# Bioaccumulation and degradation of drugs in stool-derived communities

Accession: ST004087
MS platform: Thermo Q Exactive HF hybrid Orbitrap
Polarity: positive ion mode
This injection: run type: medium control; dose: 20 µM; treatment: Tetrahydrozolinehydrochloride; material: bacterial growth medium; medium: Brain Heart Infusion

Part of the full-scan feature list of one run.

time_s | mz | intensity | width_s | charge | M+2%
137 | 132.081 | 1.7e6 | 2 | - | -
137 | 121.078 | 1.7e6 | 2 | - | -
137 | 515.195 | 1.6e6 | 2 | - | -
137 | 591.291 | 1.6e6 | 4 | - | -
137 | 96.310 | 1.3e6 | 2 | - | -
137 | 77.039 | 1.2e6 | 2 | - | -
137 | 354.942 | 1.2e6 | 2 | - | -
137 | 114.893 | 8.1e5 | 4 | - | -
137 | 105.070 | 6.4e5 | 2 | - | -
138 | 91.055 | 3.4e6 | 2 | - | -
138 | 484.044 | 2.7e6 | 2 | - | -
138 | 190.086 | 1.8e6 | 2 | - | -
138 | 315.182 | 1.6e6 | 1 | - | -
138 | 545.118 | 1.3e6 | 2 | - | -
138 | 315.930 | 1.3e6 | 3 | - | -
138 | 93.070 | 1.3e6 | 2 | - | -
138 | 192.096 | 1.2e6 | 2 | - | -
138 | 207.113 | 1.1e6 | 2 | - | -
138 | 204.042 | 9.3e5 | 2 | - | -
138 | 166.687 | 9.1e5 | 2 | - | -
138 | 121.065 | 7.5e5 | 2 | - | -
138 | 537.155 | 7.1e5 | 2 | - | -
138 | 240.145 | 7.0e5 | 2 | - | -
138 | 457.196 | 3.3e6 | 2 | - | -
138 | 130.065 | 2.4e6 | 3 | - | -
138 | 648.068 | 1.8e6 | 2 | - | -
138 | 244.093 | 1.6e6 | 2 | - | -
138 | 112.051 | 8.4e5 | 2 | - | -
138 | 302.520 | 6.0e5 | 4 | - | -
138 | 104.922 | 3.6e5 | 5 | - | -
138 | 282.049 | 3.1e6 | 3 | - | -
138 | 124.923 | 2.1e6 | 2 | - | -
138 | 146.165 | 1.1e6 | 7 | - | -
138 | 165.488 | 7.4e5 | 2 | - | -
138 | 194.129 | 6.7e5 | 4 | - | -
138 | 400.264 | 5.2e5 | 5 | - | -
139 | 131.118 | 4.2e6 | 2 | - | -
139 | 409.921 | 3.7e6 | 2 | - | -
139 | 206.886 | 2.9e6 | 3 | - | -
139 | 252.046 | 2.4e6 | 3 | - | -
139 | 433.245 | 2.0e6 | 3 | - | -
139 | 100.076 | 2.0e6 | 3 | - | -
139 | 404.135 | 2.0e6 | 3 | - | -
139 | 114.092 | 1.8e6 | 4 | - | -
139 | 117.102 | 1.5e6 | 2 | - | -
139 | 437.216 | 1.4e6 | 4 | - | -
139 | 471.201 | 1.3e6 | 3 | - | -
139 | 201.089 | 1.2e6 | 4 | - | -
139 | 495.010 | 1.1e6 | 1 | - | -
139 | 602.366 | 9.5e5 | 3 | - | -
139 | 79.990 | 7.6e5 | 3 | - | -
139 | 488.096 | 7.2e5 | 2 | - | -
139 | 290.847 | 4.5e6 | 2 | - | -
139 | 132.528 | 2.6e6 | 2 | - | -
139 | 131.677 | 2.5e6 | 2 | - | -
139 | 292.846 | 1.5e6 | 2 | - | -
139 | 459.898 | 1.4e6 | 2 | - | -
139 | 377.934 | 1.4e6 | 2 | - | -
139 | 293.973 | 1.4e6 | 2 | - | -
139 | 249.127 | 8.2e5 | 2 | - | -
139 | 587.319 | 8.0e5 | 3 | - | -
139 | 375.937 | 4.2e6 | 2 | - | -
139 | 427.219 | 1.8e6 | 2 | - | -
139 | 465.175 | 1.5e6 | 2 | - | -
139 | 301.095 | 1.4e6 | 5 | - | -
139 | 302.150 | 1.2e6 | 3 | - | -
139 | 544.987 | 1.1e6 | 2 | - | -
139 | 379.063 | 9.4e5 | 2 | - | -
139 | 543.859 | 8.6e5 | 2 | - | -
139 | 558.314 | 8.4e5 | 2 | - | -
139 | 628.948 | 5.7e5 | 2 | - | -
140 | 265.112 | 3.6e6 | 3 | 1 | -
140 | 173.129 | 3.4e6 | 2 | - | -
140 | 399.260 | 2.7e6 | 4 | - | -
140 | 524.308 | 2.3e6 | 3 | 1 | -
140 | 305.067 | 1.6e6 | 3 | - | -
140 | 345.184 | 1.5e6 | 2 | - | -
140 | 195.161 | 1.5e6 | 2 | - | -
140 | 469.189 | 9.8e5 | 3 | - | -
140 | 75.032 | 7.2e5 | 2 | - | -
140 | 73.029 | 4.5e5 | 2 | - | -
140 | 209.129 | 2.5e6 | 4 | - | -
140 | 242.161 | 1.9e6 | 2 | - | -
140 | 431.232 | 1.5e6 | 3 | - | -
140 | 227.152 | 1.2e6 | 2 | - | -
141 | 300.042 | 1.3e6 | 2 | - | -
141 | 548.306 | 8.9e5 | 4 | - | -
141 | 359.229 | 9.6e5 | 4 | - | -
141 | 292.166 | 8.7e5 | 2 | - | -
141 | 391.208 | 8.6e5 | 2 | - | -
141 | 203.223 | 4.2e6 | 2 | - | -
141 | 330.166 | 3.9e6 | 4 | - | -
141 | 295.165 | 2.6e6 | 3 | - | -
141 | 196.097 | 2.2e6 | 2 | - | -
141 | 360.192 | 1.8e6 | 2 | - | -
141 | 618.260 | 1.4e6 | 2 | - | -
141 | 230.152 | 1.2e6 | 3 | - | -
141 | 102.128 | 1.2e6 | 11 | - | -
141 | 286.140 | 9.2e5 | 3 | - | -
141 | 158.118 | 7.6e5 | 3 | - | -
